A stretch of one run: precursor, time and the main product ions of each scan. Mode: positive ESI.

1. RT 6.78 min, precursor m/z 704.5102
99.078	26
101.099	23
115.070	30
117.085	55
137.103	23
155.077	19
159.142	25
166.119	20
175.135	40
195.145	47
233.135	27
233.172	66
264.179	19
273.185	25
329.173	22
329.204	20
365.137	100
380.252	31
407.286	24
456.812	20
700.818	21
704.508	35

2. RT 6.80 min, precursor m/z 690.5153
108.081	28
117.087	63
137.104	100
157.098	15
166.127	28
175.131	55
186.123	40
195.143	17
206.138	27
215.146	42
233.175	43
235.156	15
273.183	26
291.218	17
293.203	17
389.256	29
447.296	21
505.338	38
563.372	30
621.406	22
679.464	20
680.471	16

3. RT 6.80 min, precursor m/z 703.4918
99.076	34
101.092	26
117.089	49
137.103	28
155.080	53
157.120	27
175.130	100
177.116	35
186.117	30
214.115	23
232.109	25
233.174	40
251.813	28
291.218	21
328.181	27
331.209	24
365.152	34
389.244	25
438.786	23
496.309	20
525.340	24
554.377	29

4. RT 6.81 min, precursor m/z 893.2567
117.094	10
223.074	8
225.042	10
281.051	15
297.086	16
299.059	25
355.070	100
356.076	17
357.068	20
359.022	14
360.033	8
371.100	61
372.103	25
373.095	11
415.032	10
429.088	25
430.092	12
445.119	32
446.121	15
447.106	10
503.105	9
577.131	19

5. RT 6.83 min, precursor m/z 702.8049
99.076	66
117.087	66
157.100	41
175.137	39
186.121	61
213.784	41
233.170	36
247.822	68
261.128	50
267.174	100
287.198	44
365.134	79
387.229	34
409.766	41
438.283	69
438.790	49
466.816	38
467.307	34
467.812	56
496.834	38
505.330	35
525.354	49

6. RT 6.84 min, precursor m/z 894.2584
157.113	13
186.118	17
273.172	14
295.100	13
297.084	14
299.055	38
355.069	100
356.074	17
357.063	16
361.027	18
371.101	34
372.100	21
373.088	24
389.261	15
429.084	34
430.046	17
430.084	18
445.116	25
446.119	18
504.100	15
815.217	21
875.263	17

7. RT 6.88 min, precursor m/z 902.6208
99.080	6
138.098	9
177.112	6
206.139	6
229.114	7
377.356	5
398.275	6
611.981	8
621.472	5
630.938	6
679.470	5
764.324	9
795.536	6
809.532	7
827.958	6
859.045	6
866.288	6
867.855	8
898.669	7
899.402	6
900.653	9
902.618	100

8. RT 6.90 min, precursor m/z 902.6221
149.040	3
175.136	4
176.134	4
177.129	5
191.124	4
207.015	4
332.229	4
368.943	4
389.260	10
437.356	4
495.883	3
530.220	4
534.387	4
563.395	3
564.924	3
685.482	5
838.925	4
863.086	4
893.757	3
900.151	10
900.644	8
902.617	100

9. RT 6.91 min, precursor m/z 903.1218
115.959	3
117.088	7
176.153	5
215.145	4
273.186	4
303.717	4
336.148	3
369.031	3
388.223	3
469.080	3
509.931	4
552.208	3
601.476	3
679.443	6
737.503	4
845.039	3
883.024	3
899.621	4
900.149	13
900.646	11
901.565	3
903.125	100

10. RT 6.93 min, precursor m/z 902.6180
111.075	5
132.094	6
148.057	6
157.093	6
158.986	5
228.100	4
235.160	7
244.164	5
314.203	4
371.239	6
466.937	6
477.329	8
621.429	8
637.565	5
679.445	5
726.147	5
741.546	6
784.223	7
838.045	5
900.149	14
900.651	17
902.616	100

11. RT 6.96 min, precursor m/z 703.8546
87.039	100
115.070	90
137.102	53
149.117	42
175.131	79
190.070	41
193.772	44
194.107	44
204.157	71
206.154	54
252.148	73
262.142	51
302.219	45
350.219	51
365.136	90
366.150	45
380.746	38
409.276	41
423.086	41
496.325	55
506.334	42
554.372	45

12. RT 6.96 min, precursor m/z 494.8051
210.160	10
273.794	10
284.988	9
312.787	12
316.800	13
318.789	21
363.790	27
379.243	11
379.810	11
381.805	47
406.798	14
408.787	14
411.011	10
415.810	17
426.797	41
471.788	24
487.810	20
489.809	100
489.876	11
489.934	12
490.821	13
493.302	14

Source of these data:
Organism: Homo sapiens
MS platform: maXis
Material: feces
Clinical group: healthy
Data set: DrugMetabolism
